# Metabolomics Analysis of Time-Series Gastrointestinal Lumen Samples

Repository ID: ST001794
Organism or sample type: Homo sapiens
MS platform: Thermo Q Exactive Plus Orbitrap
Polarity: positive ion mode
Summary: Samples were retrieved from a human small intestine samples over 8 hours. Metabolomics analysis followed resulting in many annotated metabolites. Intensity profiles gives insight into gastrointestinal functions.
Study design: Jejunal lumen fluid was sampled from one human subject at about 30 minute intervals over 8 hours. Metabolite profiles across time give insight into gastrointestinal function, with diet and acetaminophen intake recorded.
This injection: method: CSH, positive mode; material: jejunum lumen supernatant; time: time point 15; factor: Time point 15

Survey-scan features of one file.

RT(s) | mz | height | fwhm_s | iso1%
310 | 425.3792 | 5.1e5 | 4 | 33
310 | 442.4059 | 3.4e5 | 7 | -
310 | 151.0971 | 2.2e5 | 19 | -
310 | 196.1808 | 1.9e5 | 6 | -
310 | 876.0517 | 2.0e5 | 4 | -
310 | 350.2951 | 1.3e5 | 3 | -
311 | 214.0332 | 6.2e5 | 4 | -
311 | 797.5344 | 3.1e5 | 6 | -
311 | 304.1816 | 1.7e5 | 7 | -
311 | 409.3844 | 1.3e5 | 3 | -
311 | 138.0918 | 1.2e5 | 4 | -
311 | 837.0455 | 1.2e5 | 6 | 102
311 | 383.3684 | 3.2e5 | 3 | 40
311 | 449.3393 | 2.5e5 | 9 | -
311 | 447.3624 | 1.6e5 | 3 | -
311 | 197.1682 | 1.4e5 | 19 | -
312 | 196.1798 | 1.6e5 | 10 | -
313 | 965.6216 | 3.9e5 | 4 | 72
313 | 960.6665 | 3.5e5 | 4 | 55
313 | 435.3609 | 2.3e5 | 3 | -
313 | 214.0669 | 1.7e5 | 18 | -
313 | 435.3234 | 5.5e5 | 23 | -
313 | 198.1775 | 3.2e5 | 18 | -
313 | 554.5164 | 1.9e5 | 4 | 48
313 | 720.5566 | 1.6e5 | 3 | -
313 | 198.1966 | 1.4e5 | 4 | -
313 | 924.2732 | 1.2e5 | 3 | -
314 | 576.4991 | 1.8e5 | 3 | 56
314 | 624.4206 | 2.4e5 | 3 | 20
314 | 318.2417 | 1.7e5 | 17 | -
314 | 587.4439 | 1.3e5 | 4 | -
315 | 708.5142 | 5.3e5 | 4 | 61
315 | 629.3755 | 1.8e5 | 3 | 25
315 | 694.4987 | 6.2e5 | 3 | 51
315 | 652.4519 | 4.7e5 | 4 | 47
315 | 607.3937 | 4.0e5 | 3 | 43
315 | 673.5456 | 2.7e5 | 3 | 50
315 | 687.5615 | 2.4e5 | 3 | 53
315 | 631.4988 | 2.1e5 | 4 | 45
315 | 509.5060 | 1.8e5 | 4 | 39
316 | 586.4406 | 3.0e5 | 4 | -
316 | 252.0467 | 1.4e5 | 4 | -
316 | 430.2453 | 1.2e5 | 4 | -
316 | 466.8869 | 1.5e5 | 17 | -
316 | 214.1497 | 6.3e5 | 7 | -
316 | 214.1432 | 1.9e5 | 5 | -
317 | 196.1808 | 1.8e5 | 11 | -
317 | 158.0351 | 1.3e5 | 15 | -
317 | 409.3846 | 1.2e5 | 4 | -
317 | 746.5717 | 1.8e5 | 5 | 52
318 | 159.0272 | 1.3e5 | 18 | -
318 | 214.0645 | 1.2e5 | 3 | -
319 | 806.5707 | 1.7e5 | 5 | -
319 | 517.4873 | 1.4e5 | 3 | -
319 | 777.5521 | 1.3e5 | 2 | -
319 | 214.0359 | 5.2e5 | 6 | -
319 | 429.3742 | 3.2e5 | 4 | -
319 | 531.5034 | 1.6e5 | 3 | 31
319 | 297.2630 | 1.3e5 | 5 | -
320 | 445.3693 | 2.3e5 | 4 | 37
320 | 472.9038 | 2.6e5 | 18 | -
320 | 218.9206 | 1.5e5 | 19 | -
320 | 198.1962 | 1.3e5 | 13 | -
321 | 196.1620 | 1.3e5 | 12 | -
321 | 452.3643 | 2.7e5 | 5 | -
321 | 158.9647 | 2.6e5 | 19 | -
321 | 130.1618 | 1.3e5 | 18 | -
322 | 214.0316 | 6.6e5 | 6 | -
322 | 429.2417 | 5.1e5 | 6 | -
322 | 320.2573 | 2.9e5 | 22 | -
322 | 524.5060 | 1.9e5 | 6 | -
322 | 534.8746 | 1.6e5 | 10 | -
322 | 122.0969 | 1.3e5 | 8 | -
322 | 135.1021 | 6.5e5 | 38 | -
322 | 180.1026 | 1.3e5 | 7 | -
323 | 546.4878 | 2.0e5 | 4 | -
323 | 252.0467 | 1.4e5 | 5 | -
323 | 430.2451 | 1.2e5 | 4 | -
323 | 608.8791 | 1.8e5 | 8 | -
323 | 488.8743 | 1.6e5 | 11 | -
323 | 598.8501 | 1.2e5 | 2 | -
324 | 362.9276 | 5.1e5 | 18 | -
324 | 356.9107 | 2.7e5 | 20 | -
324 | 211.1944 | 1.4e5 | 12 | -
324 | 396.4215 | 1.3e5 | 4 | -
325 | 540.8914 | 2.2e5 | 18 | -
325 | 196.1801 | 1.6e5 | 9 | -
325 | 430.9153 | 4.8e5 | 19 | -
325 | 536.5058 | 2.5e5 | 3 | -
325 | 530.8625 | 1.2e5 | 7 | -
326 | 768.5936 | 7.3e5 | 3 | 44
326 | 489.4320 | 6.5e5 | 3 | 26
326 | 746.6144 | 4.3e5 | 3 | 41
326 | 554.5168 | 3.9e5 | 2 | 31
326 | 576.4988 | 2.6e5 | 4 | -
326 | 898.0109 | 2.6e5 | 3 | 101
326 | 766.5832 | 2.3e5 | 7 | -
326 | 774.6109 | 2.3e5 | 3 | -
326 | 772.5905 | 2.2e5 | 3 | -
326 | 800.6576 | 1.9e5 | 4 | 60
326 | 278.8944 | 1.8e5 | 13 | -
326 | 758.5718 | 1.5e5 | 3 | 68
326 | 414.8698 | 1.4e5 | 3 | -
326 | 398.8991 | 1.4e5 | 12 | -
326 | 198.1969 | 1.3e5 | 8 | -
326 | 887.5656 | 1.3e5 | 3 | -
326 | 511.4143 | 1.3e5 | 4 | -
326 | 217.1057 | 1.3e5 | 8 | -
326 | 605.5528 | 5.3e5 | 4 | 39
326 | 214.0359 | 5.3e5 | 3 | -
326 | 279.2331 | 4.8e5 | 4 | 30
326 | 882.6108 | 3.0e5 | 4 | 59
326 | 810.6041 | 2.4e5 | 5 | 72
327 | 214.1500 | 6.4e5 | 7 | -
327 | 672.5584 | 1.4e5 | 3 | -
327 | 366.3744 | 1.2e5 | 5 | -
327 | 216.9235 | 5.4e5 | 18 | -
327 | 794.6093 | 4.6e5 | 4 | 48
327 | 338.3430 | 4.4e5 | 12 | -
327 | 140.0687 | 2.4e5 | 6 | -
327 | 865.5826 | 1.8e5 | 3 | -
327 | 592.5311 | 1.4e5 | 4 | -
327 | 239.2256 | 1.2e5 | 13 | -
328 | 416.3175 | 6.4e5 | 4 | 29
328 | 420.8865 | 2.9e5 | 18 | -
328 | 294.9401 | 2.3e5 | 18 | -
328 | 582.5478 | 1.8e5 | 4 | -
328 | 144.1752 | 1.7e5 | 6 | -
328 | 214.0662 | 1.7e5 | 10 | -
328 | 178.1234 | 1.2e5 | 6 | -
328 | 291.2441 | 1.2e5 | 7 | -
328 | 288.9232 | 5.9e5 | 18 | -
328 | 220.9351 | 3.3e5 | 18 | -
328 | 861.3382 | 3.1e5 | 5 | 39
328 | 352.8990 | 2.5e5 | 19 | -
328 | 676.5538 | 2.2e5 | 3 | 56
328 | 715.6013 | 1.8e5 | 3 | 55
328 | 520.4378 | 1.8e5 | 6 | -
328 | 590.5164 | 1.6e5 | 4 | -
328 | 213.2289 | 1.5e5 | 5 | -
328 | 346.8822 | 1.4e5 | 17 | -
328 | 933.5337 | 1.3e5 | 3 | -
329 | 731.6089 | 5.9e5 | 3 | 39
329 | 607.3937 | 4.6e5 | 3 | 44
329 | 652.4519 | 2.6e5 | 4 | -
329 | 624.4196 | 2.6e5 | 3 | 54
329 | 225.2101 | 2.1e5 | 18 | -
329 | 798.6080 | 1.8e5 | 2 | 54
329 | 424.8983 | 1.8e5 | 18 | -
329 | 928.5390 | 1.7e5 | 3 | 110
329 | 214.9576 | 1.5e5 | 11 | -
329 | 550.5219 | 1.3e5 | 2 | -
329 | 448.3519 | 1.2e5 | 6 | -
329 | 920.0263 | 1.2e5 | 4 | 105
329 | 860.6652 | 3.9e5 | 3 | 49
329 | 708.5140 | 3.9e5 | 4 | 48
329 | 786.6484 | 3.5e5 | 3 | 46
329 | 694.4988 | 3.1e5 | 4 | 52
329 | 258.0987 | 2.2e5 | 11 | -
329 | 866.6047 | 2.1e5 | 2 | 23
329 | 336.2521 | 1.9e5 | 4 | -
329 | 941.5466 | 1.7e5 | 3 | 76
329 | 768.6366 | 1.6e5 | 2 | -
329 | 788.5910 | 1.3e5 | 2 | -
329 | 538.5214 | 1.3e5 | 4 | -
329 | 494.4129 | 1.8e5 | 28 | -
331 | 541.5405 | 4.7e5 | 8 | 20
331 | 198.1774 | 3.2e5 | 18 | -
331 | 480.3974 | 2.5e5 | 38 | -
331 | 931.4913 | 2.3e5 | 2 | 48
331 | 853.4748 | 1.9e5 | 1 | -
331 | 465.3786 | 2.6e5 | 19 | -
331 | 341.3176 | 2.3e5 | 22 | -
331 | 826.6742 | 1.6e5 | 6 | 50
331 | 383.3647 | 1.3e5 | 5 | -
332 | 343.3331 | 4.8e5 | 7 | 21
332 | 756.5547 | 2.4e5 | 5 | 47
332 | 241.1745 | 2.3e5 | 51 | -
332 | 548.4695 | 1.3e5 | 5 | -
332 | 294.2440 | 2.1e5 | 7 | -
332 | 1182.2811 | 2.1e5 | 5 | -
332 | 1568.0397 | 1.7e5 | 3 | -
332 | 484.4534 | 1.4e5 | 3 | -
332 | 416.3748 | 1.4e5 | 4 | -
332 | 357.3126 | 1.2e5 | 6 | -
333 | 296.2596 | 7.1e5 | 54 | 18
333 | 280.2646 | 7.1e5 | 15 | -
333 | 423.4000 | 5.9e5 | 5 | 35
333 | 441.4104 | 1.8e5 | 4 | 20
333 | 315.2112 | 1.4e5 | 7 | -
333 | 1502.0941 | 6.7e5 | 4 | 97
333 | 852.6729 | 5.9e5 | 4 | 52
333 | 236.1685 | 5.8e5 | 6 | -
333 | 838.6571 | 5.7e5 | 4 | 49
333 | 796.5196 | 5.4e5 | 6 | -
333 | 1524.0752 | 3.0e5 | 4 | 98
333 | 660.5592 | 2.7e5 | 4 | 38
333 | 144.8814 | 2.6e5 | 4 | -
333 | 192.1396 | 2.4e5 | 8 | -
333 | 564.5373 | 2.3e5 | 4 | -
333 | 1547.0610 | 2.2e5 | 3 | -
333 | 1192.8051 | 2.0e5 | 2 | 78
333 | 1220.8372 | 1.7e5 | 3 | -
333 | 192.1463 | 1.3e5 | 5 | -
333 | 448.3521 | 1.2e5 | 2 | -
334 | 844.6905 | 2.2e5 | 3 | 48
334 | 359.3283 | 2.1e5 | 6 | -
334 | 350.2554 | 2.1e5 | 10 | -
334 | 824.6415 | 1.6e5 | 3 | -
334 | 789.5008 | 1.5e5 | 3 | -
334 | 140.9978 | 1.2e5 | 10 | -
334 | 632.5276 | 4.4e5 | 4 | 43
334 | 142.9967 | 2.8e5 | 5 | -
334 | 818.6756 | 2.5e5 | 2 | 50
334 | 327.2911 | 1.7e5 | 4 | -
334 | 144.8850 | 1.6e5 | 4 | -
334 | 1216.2723 | 1.5e5 | 2 | -
334 | 637.4832 | 1.5e5 | 3 | -
334 | 199.1813 | 1.2e5 | 6 | -
335 | 214.1504 | 5.8e5 | 7 | -
335 | 475.4161 | 4.4e5 | 4 | 38
335 | 190.1434 | 3.0e5 | 3 | -
335 | 283.2757 | 2.9e5 | 44 | -
335 | 1264.8996 | 2.3e5 | 3 | 98
335 | 1546.0565 | 1.9e5 | 5 | -
335 | 562.5219 | 1.8e5 | 3 | -
335 | 1182.7826 | 1.7e5 | 5 | -
335 | 214.1129 | 1.6e5 | 6 | -
335 | 190.1488 | 1.6e5 | 4 | -
335 | 422.3280 | 1.6e5 | 12 | -
335 | 576.5374 | 1.6e5 | 3 | -
335 | 419.3537 | 1.5e5 | 2 | -
335 | 1278.9158 | 1.4e5 | 3 | 119
335 | 281.2682 | 1.3e5 | 5 | -
335 | 746.5989 | 1.2e5 | 4 | -
335 | 132.7555 | 1.2e5 | 2 | -
335 | 863.5037 | 4.1e5 | 6 | 55
335 | 228.1056 | 3.1e5 | 54 | -
335 | 304.1793 | 2.1e5 | 5 | -
335 | 797.5222 | 1.7e5 | 7 | -
335 | 298.2752 | 1.6e5 | 20 | -
335 | 804.6270 | 1.2e5 | 2 | -
335 | 1569.0444 | 1.2e5 | 3 | -
335 | 1221.8348 | 2.6e5 | 3 | -
335 | 196.1598 | 1.8e5 | 32 | -
335 | 450.3593 | 1.6e5 | 12 | -
336 | 1199.7794 | 5.5e5 | 4 | 76
336 | 1215.7531 | 3.0e5 | 4 | 60
337 | 214.1062 | 4.9e5 | 28 | -
337 | 850.5585 | 2.9e5 | 5 | 56
337 | 497.3982 | 2.2e5 | 4 | -
337 | 513.3723 | 1.5e5 | 3 | -
337 | 142.0043 | 3.8e5 | 20 | -
338 | 449.3391 | 2.6e5 | 5 | 18
338 | 436.3289 | 2.0e5 | 13 | -
338 | 138.1282 | 1.5e5 | 5 | -
338 | 214.1162 | 1.6e5 | 14 | -
339 | 803.5467 | 1.4e5 | 6 | 33
340 | 561.5273 | 3.4e5 | 4 | 35
340 | 632.5279 | 3.0e5 | 6 | 38
340 | 522.5992 | 1.3e5 | 4 | -
340 | 561.4517 | 2.0e5 | 4 | -
340 | 582.4562 | 1.9e5 | 4 | -
340 | 637.4827 | 1.6e5 | 3 | -
340 | 589.5580 | 1.2e5 | 2 | -
340 | 214.1094 | 3.6e5 | 6 | -
341 | 214.1456 | 5.9e5 | 4 | -
341 | 140.9978 | 1.3e5 | 3 | -
342 | 198.1775 | 3.1e5 | 12 | -
342 | 585.4514 | 1.2e5 | 2 | -
342 | 625.6266 | 3.3e5 | 4 | 37
342 | 563.4693 | 3.1e5 | 4 | 40
342 | 639.6427 | 3.0e5 | 3 | 41
342 | 320.2574 | 3.0e5 | 25 | 14
342 | 352.8990 | 2.8e5 | 24 | -
342 | 608.5277 | 2.5e5 | 3 | 33
342 | 172.2066 | 2.0e5 | 70 | -
342 | 650.5750 | 1.5e5 | 2 | -
342 | 334.2364 | 1.3e5 | 2 | -
342 | 633.4879 | 1.2e5 | 1 | -
343 | 656.5645 | 1.8e5 | 3 | 24
343 | 698.6106 | 1.7e5 | 4 | 64
343 | 712.6260 | 1.6e5 | 4 | 59
343 | 628.5329 | 1.6e5 | 3 | 26
343 | 950.7825 | 1.5e5 | 2 | -
343 | 576.4774 | 1.5e5 | 3 | -
343 | 138.1283 | 1.4e5 | 8 | -
343 | 534.8745 | 1.3e5 | 4 | -
343 | 214.1500 | 6.0e5 | 3 | -
343 | 214.0359 | 5.1e5 | 3 | -
343 | 582.5591 | 1.2e5 | 3 | -
344 | 211.1944 | 1.5e5 | 4 | -
344 | 135.1021 | 5.9e5 | 25 | 6
345 | 533.4788 | 6.1e5 | 5 | 33
345 | 826.6790 | 1.3e5 | 4 | -
345 | 159.0272 | 1.3e5 | 25 | -
346 | 748.5879 | 1.7e5 | 5 | 54
347 | 139.1235 | 7.1e5 | 32 | -
347 | 142.9967 | 2.4e5 | 14 | -
347 | 415.2740 | 2.2e5 | 25 | -
347 | 929.5467 | 1.8e5 | 4 | -
347 | 822.6460 | 1.7e5 | 5 | -
347 | 861.3384 | 1.4e5 | 6 | -
347 | 214.0307 | 5.8e5 | 4 | -
347 | 880.6218 | 3.2e5 | 4 | 40
348 | 800.6643 | 4.6e5 | 4 | 44
348 | 924.5847 | 1.7e5 | 5 | 70
348 | 782.6532 | 1.6e5 | 5 | -
348 | 921.0338 | 1.5e5 | 4 | -
348 | 214.1095 | 2.9e5 | 8 | -
348 | 722.5952 | 2.3e5 | 5 | 57
348 | 669.5607 | 2.0e5 | 11 | 40
348 | 564.5375 | 2.0e5 | 4 | 46
348 | 930.0478 | 1.6e5 | 2 | -
348 | 198.1968 | 1.5e5 | 7 | -
349 | 574.4135 | 1.8e5 | 4 | 28
349 | 213.2282 | 1.5e5 | 13 | -
349 | 586.5195 | 2.4e5 | 4 | 40
349 | 745.6248 | 1.4e5 | 4 | -
352 | 188.0548 | 3.0e5 | 52 | -
352 | 158.0353 | 1.4e5 | 24 | -
352 | 610.4161 | 1.4e5 | 4 | -
352 | 214.1128 | 1.7e5 | 3 | -
352 | 196.1808 | 1.7e5 | 14 | -
352 | 663.4991 | 1.4e5 | 2 | -
353 | 547.3474 | 3.6e5 | 4 | 49
353 | 675.4562 | 3.3e5 | 4 | 57
353 | 941.7087 | 3.0e5 | 7 | 50
353 | 294.9401 | 2.2e5 | 26 | -
353 | 613.4828 | 2.1e5 | 4 | -
353 | 969.7397 | 2.0e5 | 6 | -
353 | 318.2418 | 2.0e5 | 25 | -
353 | 803.5461 | 2.0e5 | 10 | -
353 | 603.3139 | 1.9e5 | 4 | 27
353 | 800.6200 | 1.8e5 | 4 | 48
353 | 936.7526 | 1.8e5 | 5 | 84
353 | 697.4380 | 1.2e5 | 2 | -
353 | 832.6902 | 1.2e5 | 2 | -
353 | 748.5464 | 1.2e5 | 2 | -
353 | 195.1866 | 1.2e5 | 3 | -
353 | 964.7851 | 1.2e5 | 6 | 82
353 | 214.1503 | 4.9e5 | 3 | -
354 | 198.1775 | 2.7e5 | 11 | -
354 | 242.1218 | 2.4e5 | 51 | -
354 | 540.8916 | 2.7e5 | 24 | -
354 | 593.4563 | 2.1e5 | 5 | -
354 | 424.8984 | 1.8e5 | 24 | -
354 | 430.2452 | 1.7e5 | 10 | -
354 | 420.8865 | 2.8e5 | 24 | -
355 | 220.9351 | 2.2e5 | 25 | -
355 | 214.1130 | 2.1e5 | 2 | -
355 | 214.0646 | 1.8e5 | 9 | -
355 | 216.9235 | 4.9e5 | 25 | -
355 | 588.5017 | 2.5e5 | 6 | -
355 | 196.1620 | 1.5e5 | 28 | -
355 | 218.0852 | 1.3e5 | 22 | -
356 | 214.0350 | 6.4e5 | 6 | -
356 | 602.5201 | 2.8e5 | 5 | 43
356 | 616.5348 | 2.6e5 | 5 | 40
356 | 553.3708 | 1.8e5 | 4 | 21
356 | 239.2256 | 1.8e5 | 5 | -
356 | 186.2225 | 1.2e5 | 7 | -
356 | 515.4150 | 2.7e5 | 5 | 30
356 | 153.1392 | 1.8e5 | 52 | -
356 | 336.2522 | 1.7e5 | 15 | -
356 | 278.8944 | 1.6e5 | 15 | -
356 | 217.1057 | 1.6e5 | 14 | -
356 | 774.6036 | 1.3e5 | 4 | 70
357 | 559.5194 | 2.1e5 | 5 | -
357 | 720.5929 | 2.1e5 | 5 | -
357 | 638.6585 | 1.8e5 | 4 | -
357 | 158.1910 | 1.3e5 | 21 | -
357 | 721.5633 | 5.1e5 | 5 | 35
357 | 540.5372 | 4.6e5 | 4 | 46
357 | 812.6216 | 3.5e5 | 4 | 55
357 | 582.5954 | 2.6e5 | 4 | -
357 | 624.6427 | 2.1e5 | 5 | 60
357 | 218.9206 | 1.6e5 | 25 | -
357 | 297.2913 | 1.6e5 | 9 | -
357 | 803.5959 | 1.5e5 | 2 | -
357 | 258.1508 | 1.4e5 | 7 | -
358 | 537.5377 | 4.9e5 | 5 | 38
358 | 158.9647 | 2.7e5 | 26 | -
358 | 237.0773 | 1.2e5 | 5 | -
358 | 429.2418 | 6.0e5 | 24 | -
358 | 288.9232 | 4.8e5 | 25 | -
358 | 562.5192 | 4.1e5 | 4 | 40
358 | 472.9039 | 2.7e5 | 23 | -
358 | 187.0582 | 2.2e5 | 52 | -
358 | 214.1096 | 2.1e5 | 6 | -
358 | 488.8743 | 1.7e5 | 14 | -
358 | 158.0198 | 1.3e5 | 9 | -
359 | 678.5696 | 7.5e5 | 5 | 52
359 | 279.2331 | 3.2e5 | 5 | 14
359 | 466.8868 | 2.0e5 | 4 | -
359 | 683.5248 | 2.0e5 | 4 | 26
359 | 706.6001 | 1.4e5 | 3 | 30
359 | 167.1549 | 1.4e5 | 8 | -
359 | 356.9107 | 2.5e5 | 25 | -
359 | 225.2101 | 2.2e5 | 25 | -
